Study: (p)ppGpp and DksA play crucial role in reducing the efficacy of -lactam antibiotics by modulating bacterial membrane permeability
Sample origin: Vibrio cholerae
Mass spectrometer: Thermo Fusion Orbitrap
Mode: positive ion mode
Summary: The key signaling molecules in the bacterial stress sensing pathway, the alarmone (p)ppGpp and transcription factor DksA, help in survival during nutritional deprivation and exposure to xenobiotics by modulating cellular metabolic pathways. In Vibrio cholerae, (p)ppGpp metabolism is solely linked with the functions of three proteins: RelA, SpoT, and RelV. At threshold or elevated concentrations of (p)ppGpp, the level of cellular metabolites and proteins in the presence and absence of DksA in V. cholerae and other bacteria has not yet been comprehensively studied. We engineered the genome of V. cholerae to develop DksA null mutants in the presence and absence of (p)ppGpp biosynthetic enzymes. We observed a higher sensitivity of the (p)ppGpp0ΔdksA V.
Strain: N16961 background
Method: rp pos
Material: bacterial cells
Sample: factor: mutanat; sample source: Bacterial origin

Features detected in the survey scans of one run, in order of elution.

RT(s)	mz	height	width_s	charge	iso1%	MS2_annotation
655	551.3555	6.7e4	9	1	32
657	261.2213	4.2e4	30	1	20
661	662.4759	2.6e6	14	1	38
661	349.1808	1.0e5	14	1	21
661	428.3372	8.6e4	7	-	-
661	702.5073	5.4e4	34	1	45
661	407.3372	3.6e4	7	-	-
662	256.2635	1.1e6	9	1	17
662	480.3085	2.2e5	7	1	27	LPE 18:1, C23H46NO7P [M+H]+
662	496.3398	1.6e5	7	1	25	LPC 16:0, C24H50NO7P [M+H]+
662	684.4572	8.4e4	14	1	41
662	336.3261	7.3e4	7	-	-
662	371.1628	5.6e4	14	1	16
662	350.7150	4.4e4	16	2	36
664	454.2929	2.4e6	7	1	21	LPE 16:0, C21H44NO7P [M+H]+
664	584.5251	4.9e4	44	1	43
666	730.5378	5.9e5	19	1	43	PE 35:2, C40H76NO8P [M+H]+
666	547.4721	3.3e5	28	1	41	C35H63O4+
666	741.4676	1.5e5	21	1	45	C38H71O10P [M+Na]+
666	576.5069	1.4e5	23	1	13
666	719.4857	1.3e5	28	1	45
666	736.5120	1.2e5	23	1	44	PG 32:2, C38H71O10P [M+NH4]+
666	310.3105	9.5e4	12	1	21
666	589.4803	4.7e4	19	1	38
666	352.3211	4.7e4	9	-	-
666	381.2977	3.6e4	7	-	-
668	338.3419	6.8e6	9	1	23	C22H44NO+
668	360.3238	6.8e5	9	1	23
668	675.6762	1.8e5	7	1	44	C44H87N2O2+
668	416.3558	1.2e5	9	1	26
668	377.7385	5.5e4	18	2	52
669	385.2925	2.4e5	5	1	21
669	600.4682	1.8e5	9	1	32
669	605.4234	1.3e5	9	1	35
669	341.2662	1.3e5	7	-	-
669	363.3105	1.2e5	9	-	-
669	644.4943	1.2e5	7	1	37
669	649.4499	1.0e5	7	1	37
669	380.3370	1.0e5	9	-	-
669	538.3982	8.9e4	51	1	17
669	319.2844	7.8e4	7	-	-
669	539.4154	7.2e4	9	1	26
669	693.4759	6.5e4	7	-	-
669	583.4418	5.6e4	9	1	27
669	627.4676	4.5e4	7	-	-
669	677.5825	4.1e4	18	1	46
669	284.2948	3.5e4	9	-	-
669	737.5011	3.5e4	7	-	-
669	776.5731	3.4e4	9	-	-
671	429.3188	2.9e5	7	1	24
671	473.3449	2.5e5	7	1	26
671	512.4157	2.2e5	9	1	26	C26H58NO8+
671	718.5292	2.0e5	21	1	13
671	468.3895	1.9e5	7	1	27
671	517.3711	1.9e5	9	1	29
671	556.4419	1.9e5	9	1	34
671	561.3973	1.7e5	9	1	30
671	424.3633	1.5e5	7	1	19
671	451.3630	9.6e4	7	1	27
671	407.3370	9.2e4	5	-	-
671	495.3892	8.5e4	7	1	25
673	480.3086	1.2e6	7	1	23	LPE 18:1, C23H46NO7P [M+H]+
673	532.4395	3.0e5	48	1	32
673	515.4130	2.4e5	44	1	31
673	704.5226	1.5e5	50	1	41	PE 33:1, C38H74NO8P [M+H]+
676	636.4600	6.2e5	18	1	35	PE 28:0, C33H66NO8P [M+H]+
678	312.3261	4.3e4	7	-	-
678	707.4912	4.1e4	9	-	-
678	685.7104	3.9e4	23	-	-
678	695.3540	3.8e4	23	-	-
680	443.3344	2.3e5	9	1	23
680	487.3606	2.3e5	11	1	25
680	482.4053	2.2e5	11	1	23	C25H56NO7+
680	526.4315	2.2e5	11	1	27	C27H60NO8+
680	531.3869	1.8e5	11	1	26
680	570.4577	1.6e5	11	1	33	C29H64NO9+
680	438.3790	1.4e5	9	1	23
680	494.5660	1.3e5	25	1	37
680	575.4130	1.3e5	11	1	35
680	614.4842	1.3e5	11	-	-
680	465.3787	1.1e5	11	1	22
680	619.4391	9.5e4	11	1	34
680	399.3082	8.7e4	9	1	22
680	658.5106	8.1e4	11	1	37
680	509.4049	7.1e4	11	1	36
680	421.3525	6.8e4	11	1	24
680	553.4311	6.3e4	11	1	27
680	394.3529	5.1e4	9	-	-
680	377.3262	5.0e4	9	-	-
680	663.4653	4.7e4	9	-	-
680	597.4577	4.3e4	11	-	-
680	702.5347	4.2e4	11	1	40
680	457.3136	3.7e4	7	-	-
682	690.5071	1.9e7	23	1	40
682	712.4887	6.0e5	28	1	40
682	372.7168	6.1e4	25	2	47
682	485.2874	5.6e4	7	-	-
682	300.2898	5.4e4	7	-	-
682	467.2770	4.0e4	9	-	-
682	413.2875	3.6e4	7	-	-
684	427.3896	4.8e5	7	1	26
684	356.3524	1.6e5	9	1	23	C22H46NO2+
684	356.7419	1.4e5	28	2	54
684	676.4931	6.1e4	25	1	40
684	701.4925	4.4e4	21	2	93
684	482.9538	3.6e4	52	1	24
685	256.2636	3.7e5	7	-	-	Palmitamide, C16H33NO [M+H]+
685	410.4722	4.4e4	11	1	27
687	709.4801	1.6e5	23	2	71
689	368.4252	3.4e4	18	1	25
691	336.3262	5.2e4	9	-	-
693	662.4758	1.6e6	16	1	38
693	364.7307	4.5e5	36	2	43
693	259.2057	9.0e4	14	1	17
693	708.4730	4.9e4	30	2	92
694	101.0962	1.7e5	84	-	-
694	732.5173	8.5e4	18	1	46
694	511.3032	4.4e4	9	-	-
696	684.4579	7.2e4	14	1	39
698	537.3948	2.8e5	51	-	-
698	228.2322	2.5e5	7	-	-	C14H30NO+
698	350.7150	8.6e4	16	2	32
698	339.1844	6.6e4	7	-	-
698	724.9770	4.6e4	20	2	71
700	743.4834	4.7e5	25	1	41	C38H73O10P [M+Na]+
700	738.5279	3.1e5	23	1	45	PG 32:1, C38H73O10P [M+NH4]+
700	718.5385	3.1e5	27	1	46	PE 34:1, C39H76NO8P [M+H]+
700	586.5407	9.8e4	21	1	41
700	717.4680	9.6e4	36	1	44
700	770.5027	7.2e4	25	1	24
700	695.4858	7.1e4	27	-	-
700	712.5121	4.9e4	20	1	49
700	577.5206	3.9e4	27	-	-
701	549.4879	9.8e5	25	1	38	C35H65O4+
701	721.5013	4.5e5	27	1	41	C38H73O10P [M+H]+
701	523.4721	2.4e5	25	1	34	C33H64O5 [M+H-H2O]+
701	282.2792	2.2e5	7	1	19
701	353.2662	2.0e5	7	1	21
701	521.4565	7.9e4	27	1	41
701	313.2737	6.4e4	23	1	22
701	331.2843	4.7e4	7	-	-
701	592.4994	4.4e4	21	1	26
701	715.4520	3.9e4	25	1	51
703	391.2844	6.8e5	9	1	26
703	413.2663	4.3e5	9	1	26
705	87.0806	1.1e5	107	-	-	C5H11O+
705	634.4441	7.9e4	16	1	38
707	591.4961	1.1e5	23	-	-
707	584.4732	4.2e4	9	-	-
707	378.7465	3.9e4	21	2	52
707	589.4286	3.4e4	11	-	-
708	759.4478	2.3e5	20	1	39
708	270.2791	1.4e5	12	1	20	C17H36NO+
708	457.3500	9.4e4	11	1	26
708	501.3761	7.0e4	11	1	25
708	496.4208	6.2e4	11	1	26
708	785.4633	6.0e4	21	1	50
708	540.4470	5.9e4	11	1	34
708	757.4322	5.0e4	21	1	47
708	452.3946	4.5e4	9	1	23
708	545.4025	4.4e4	11	1	27
708	413.3237	4.1e4	11	-	-
708	733.4321	3.7e4	20	1	32
710	765.4652	5.0e4	20	1	48
712	101.0033	7.3e4	48	-	-
712	166.9849	4.8e4	172	-	-
714	116.9861	1.1e6	44	-	-
714	84.9599	4.3e5	44	-	-
714	133.0347	2.2e5	87	1	4
714	120.9809	4.3e4	46	-	-
714	162.9737	3.9e4	30	-	-
716	398.2415	3.7e4	14	-	-
719	301.1687	1.4e5	41	1	17
719	102.9704	1.1e5	43	-	-
719	162.9914	8.9e4	25	-	-
719	101.0085	4.4e4	85	-	-
719	441.2977	3.7e4	75	-	-
721	134.9966	4.6e5	44	-	-
721	149.0122	4.6e5	43	1	4
721	80.0496	7.5e4	254	-	-
721	158.9630	3.5e4	36	-	-
723	297.2401	4.1e5	71	1	17
723	283.2244	2.2e5	67	1	18	C15H32NaO3+
723	309.2037	9.7e4	71	1	18
723	140.9525	6.2e4	36	-	-
723	185.1149	4.5e4	57	1	12
723	172.9787	3.9e4	30	-	-
723	301.1411	3.9e4	73	-	-
723	142.9494	3.7e4	36	1	19
723	103.9782	3.7e4	36	-	-
724	184.0580	4.1e4	16	-	-
735	155.0295	6.8e4	37	-	-
737	127.0347	7.7e4	41	-	-
737	141.0139	3.8e4	35	-	-
762	153.0339	6.4e4	62	-	-
762	181.0288	4.9e4	51	-	-
824	73.0650	5.0e4	87	-	-
